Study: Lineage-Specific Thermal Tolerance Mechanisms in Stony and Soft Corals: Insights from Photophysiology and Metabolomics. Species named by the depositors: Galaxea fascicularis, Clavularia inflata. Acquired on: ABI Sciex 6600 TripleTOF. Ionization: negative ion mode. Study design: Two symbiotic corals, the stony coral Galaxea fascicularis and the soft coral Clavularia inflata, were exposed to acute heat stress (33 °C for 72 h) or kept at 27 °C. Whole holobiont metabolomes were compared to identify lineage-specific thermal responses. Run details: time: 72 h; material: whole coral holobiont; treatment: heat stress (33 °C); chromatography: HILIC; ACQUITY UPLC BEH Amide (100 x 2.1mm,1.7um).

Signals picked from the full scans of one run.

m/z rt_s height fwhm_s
440.059 20 7.3e6 3
114.926 20 7.2e6 3
297.084 20 6.8e6 3
377.915 20 6.7e6 3
311.100 20 6.2e6 3
260.109 20 5.5e6 3
441.057 20 5.3e6 3
331.681 20 5.2e6 3
719.089 20 5.0e6 3
339.088 20 4.7e6 3
332.063 20 4.7e6 3
717.588 20 4.6e6 3
531.186 20 4.5e6 2
644.175 20 4.1e6 3
680.632 20 4.1e6 3
332.347 20 3.7e6 4
638.678 20 3.5e6 3
681.630 20 3.2e6 3
333.013 20 2.8e6 3
587.129 20 2.7e6 3
682.629 20 2.5e6 3
439.061 20 2.5e6 4
679.632 20 2.4e6 3
316.080 20 2.1e6 3
318.037 20 1.9e6 3
650.672 20 1.6e6 3
657.661 20 1.2e6 3
998.392 21 8.8e6 2
248.098 21 3.4e6 3
503.156 21 3.3e6 3
288.049 21 3.3e6 3
539.131 21 3.0e6 2
422.070 21 3.0e6 3
287.050 21 2.7e6 3
86.000 21 2.0e6 4
427.252 21 2.0e6 3
423.069 21 1.9e6 4
756.838 21 1.7e6 3
302.065 22 8.0e6 2
712.858 22 8.0e6 4
